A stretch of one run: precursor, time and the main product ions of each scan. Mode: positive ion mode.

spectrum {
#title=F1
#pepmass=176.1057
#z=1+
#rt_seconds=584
(82.0531,344)
(83.0609,46)
(93.0452,90)
(94.0530,162)
(95.0608,236)
(96.0690,31)
(97.0765,34)
(107.0606,31)
(108.0564,38)
(108.0685,94)
(109.0768,36)
(110.0716,48)
(120.0557,69)
(122.0715,64)
(134.0713,568)
(135.0791,1000)
(136.0743,65)
(136.0860,130)
(137.0821,52)
(137.0946,31)
(148.0866,36)
(149.0822,49)
(153.0896,66)
(161.0820,93)
(176.1058,607)
}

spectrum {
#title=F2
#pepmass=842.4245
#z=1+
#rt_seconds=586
(87.0445,31)
(89.0601,59)
(91.0578,57)
(95.0163,41)
(103.0757,1000)
(104.0790,46)
(133.0859,32)
(147.0471,86)
(147.1014,240)
(167.0551,58)
(191.0732,36)
(195.0503,32)
(225.0427,49)
(237.0786,60)
(239.0948,123)
(299.0614,100)
}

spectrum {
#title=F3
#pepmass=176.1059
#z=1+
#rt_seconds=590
(82.0531,311)
(83.0609,41)
(93.0452,81)
(94.0530,152)
(95.0608,207)
(97.0765,30)
(108.0685,85)
(109.0770,30)
(110.0715,39)
(120.0558,68)
(122.0715,57)
(134.0713,559)
(135.0791,1000)
(136.0741,56)
(136.0855,110)
(137.0821,42)
(149.0822,43)
(153.0896,71)
(161.0820,86)
(176.1057,615)
}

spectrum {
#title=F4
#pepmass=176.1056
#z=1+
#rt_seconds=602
(82.0531,326)
(83.0609,48)
(93.0452,84)
(94.0530,152)
(95.0608,226)
(96.0690,33)
(97.0765,38)
(107.0606,35)
(108.0562,34)
(108.0684,84)
(109.0766,37)
(110.0716,52)
(120.0557,66)
(122.0714,53)
(134.0713,541)
(135.0791,1000)
(136.0741,67)
(136.0858,131)
(137.0820,48)
(137.0945,30)
(148.0867,35)
(149.0819,50)
(153.0894,74)
(161.0819,87)
(176.1057,637)
}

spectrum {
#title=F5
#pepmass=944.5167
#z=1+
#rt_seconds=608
(87.0445,40)
(89.0602,92)
(91.0577,45)
(95.0163,60)
(103.0757,1000)
(104.0791,48)
(133.0859,61)
(147.0491,72)
(147.1014,207)
(225.0428,61)
(299.0615,45)
}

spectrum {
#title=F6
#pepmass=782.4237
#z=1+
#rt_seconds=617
(87.0445,46)
(89.0602,127)
(91.0578,62)
(95.0162,95)
(103.0757,1000)
(104.0791,56)
(133.0875,68)
(145.0680,36)
(147.0470,99)
(147.1014,211)
(167.0556,38)
(225.0429,70)
(299.0611,59)
(359.0293,32)
}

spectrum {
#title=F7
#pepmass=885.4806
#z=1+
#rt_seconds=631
(87.0446,35)
(89.0602,104)
(91.0578,57)
(95.0173,61)
(103.0757,1000)
(104.0790,56)
(133.0860,58)
(147.0470,57)
(147.1014,189)
(225.0464,55)
(285.0140,32)
(299.0616,51)
}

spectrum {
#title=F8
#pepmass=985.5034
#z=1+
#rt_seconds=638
(87.0445,46)
(89.0602,76)
(91.0578,40)
(95.0162,52)
(103.0757,1000)
(104.0802,56)
(133.0876,43)
(147.0471,58)
(147.1014,204)
(225.0429,48)
(299.0618,37)
(309.2782,151)
}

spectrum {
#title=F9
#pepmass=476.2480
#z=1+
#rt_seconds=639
(83.0506,42)
(85.0772,46)
(111.0452,108)
(155.0702,868)
(173.0831,172)
(200.2372,1000)
(201.2262,31)
(201.2402,198)
(217.1101,144)
(389.1883,106)
(416.2862,33)
(433.2064,654)
(434.2103,243)
}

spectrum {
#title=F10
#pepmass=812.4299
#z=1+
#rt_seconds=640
(87.0454,33)
(89.0602,105)
(91.0578,53)
(95.0163,60)
(103.0757,1000)
(104.0801,59)
(133.0861,52)
(147.0471,67)
(147.1016,185)
(167.0574,35)
(177.1141,32)
(225.0429,74)
(299.0616,46)
(359.0363,32)
(447.3554,33)
}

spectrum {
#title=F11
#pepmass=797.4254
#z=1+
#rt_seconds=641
(87.0454,32)
(89.0602,105)
(91.0578,49)
(95.0173,68)
(103.0757,1000)
(104.0790,56)
(133.0876,55)
(147.0472,64)
(147.1016,175)
(225.0425,81)
(227.0257,30)
(299.0616,40)
(309.2787,46)
(359.0338,31)
}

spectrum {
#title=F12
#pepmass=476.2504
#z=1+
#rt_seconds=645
(130.1609,31)
(155.0723,439)
(173.0833,81)
(200.2372,1000)
(201.2407,198)
(217.1103,93)
(389.1863,59)
(433.2061,373)
(434.2193,85)
}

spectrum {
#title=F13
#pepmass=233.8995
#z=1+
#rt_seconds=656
(84.9611,164)
(87.0453,35)
(88.0228,41)
(99.9881,57)
(101.0610,112)
(111.0457,171)
(113.9650,108)
(115.9657,151)
(116.0720,45)
(116.9735,179)
(117.9986,51)
(118.9685,63)
(128.0717,57)
(129.0559,68)
(133.9760,41)
(137.9648,33)
(139.9888,91)
(151.9412,39)
(155.0701,268)
(155.9768,289)
(156.9767,48)
(171.0661,94)
(173.0807,311)
(179.1083,107)
(188.0916,1000)
(189.0970,68)
(194.9146,36)
(196.9095,34)
(199.0988,40)
(211.9549,58)
(212.9245,35)
(214.9201,129)
(217.1102,229)
(219.8796,32)
(228.8959,61)
(233.9020,101)
}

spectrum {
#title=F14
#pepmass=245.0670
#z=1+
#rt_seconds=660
(83.0497,194)
(84.9603,94)
(85.0654,90)
(101.0602,85)
(111.0456,189)
(114.0916,524)
(116.9735,126)
(118.9677,165)
(124.0870,654)
(155.0702,346)
(155.9744,203)
(157.0858,188)
(158.1175,116)
(159.0506,125)
(160.0481,96)
(168.0355,84)
(178.9872,163)
(179.0026,95)
(180.8885,115)
(180.9807,82)
(181.0032,86)
(181.0432,240)
(182.0435,130)
(190.0488,163)
(198.2216,225)
(207.8864,79)
(208.8828,557)
(212.8794,106)
(224.8980,109)
(225.8970,136)
(226.8934,1000)
(230.8898,126)
(235.8951,231)
(236.8808,126)
(240.8749,154)
(245.0707,558)
}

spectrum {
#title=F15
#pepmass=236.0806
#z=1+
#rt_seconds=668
(83.0504,48)
(84.9603,119)
(111.0456,81)
(113.9651,57)
(119.0030,49)
(155.0702,453)
(155.9767,66)
(159.0686,38)
(163.0278,225)
(169.9350,155)
(172.9773,92)
(173.0831,61)
(181.0405,60)
(183.9147,249)
(185.9306,54)
(193.0997,67)
(201.9225,291)
(203.9384,291)
(213.9223,1000)
(214.0858,168)
(214.9268,109)
(217.1099,45)
(219.9364,107)
(231.9334,154)
(236.0803,597)
}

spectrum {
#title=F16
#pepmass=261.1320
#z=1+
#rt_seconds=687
(83.0504,141)
(84.9610,148)
(111.0443,209)
(113.9646,53)
(127.0770,119)
(129.0559,128)
(149.0145,38)
(149.0252,177)
(150.0281,35)
(155.0700,1000)
(155.9758,45)
(156.0751,53)
(159.9697,33)
(173.0806,337)
(180.8899,37)
(206.8895,68)
(217.1086,61)
(217.9023,36)
(220.8882,30)
(224.9006,127)
(226.8957,67)
(227.8987,37)
(237.9120,528)
(251.8877,40)
(255.8972,32)
(255.9230,144)
(256.8534,67)
(256.8897,129)
(261.1314,599)
}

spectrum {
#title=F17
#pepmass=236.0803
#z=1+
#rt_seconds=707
(111.0453,31)
(155.0701,142)
(163.0299,56)
(169.9327,137)
(173.0829,40)
(183.9121,188)
(185.9303,47)
(193.1003,30)
(201.9222,307)
(203.9380,198)
(213.8932,43)
(213.9224,1000)
(214.0890,41)
(214.9262,81)
(219.9330,99)
(231.9328,165)
(236.0802,187)
}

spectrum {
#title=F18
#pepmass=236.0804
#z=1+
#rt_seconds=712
(111.0454,39)
(155.0701,137)
(163.0302,50)
(169.9328,137)
(173.0833,44)
(183.9121,191)
(185.9273,59)
(186.9379,31)
(193.0997,39)
(201.9224,240)
(203.9382,191)
(213.8939,40)
(213.9225,1000)
(214.0884,32)
(214.9233,75)
(219.9332,92)
(231.9330,168)
(236.0802,169)
}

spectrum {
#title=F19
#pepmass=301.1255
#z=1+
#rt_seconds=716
(83.9093,44)
(135.0726,41)
(206.8902,54)
(224.8994,58)
(236.8794,49)
(245.8211,44)
(251.8883,211)
(254.8513,151)
(254.8906,72)
(256.8862,49)
(267.9004,51)
(268.8563,46)
(283.2761,47)
(301.1255,1000)
}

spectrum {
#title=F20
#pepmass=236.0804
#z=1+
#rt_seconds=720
(111.0456,37)
(155.0701,160)
(163.0275,68)
(169.9329,138)
(173.0831,41)
(177.0565,31)
(183.9120,182)
(185.9302,62)
(193.0999,35)
(201.9225,266)
(203.9382,242)
(213.9224,1000)
(214.0887,41)
(214.9225,75)
(219.9330,112)
(231.9328,170)
(236.0799,172)
}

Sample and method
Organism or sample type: Homo sapiens
Acquired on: Q Exactive
Study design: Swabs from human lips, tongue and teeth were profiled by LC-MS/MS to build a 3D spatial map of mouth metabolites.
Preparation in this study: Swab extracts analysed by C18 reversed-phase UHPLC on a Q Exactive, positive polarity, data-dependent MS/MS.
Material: mouth swab
Method: C18 RP-UHPLC, Q Exactive, positive mode
Data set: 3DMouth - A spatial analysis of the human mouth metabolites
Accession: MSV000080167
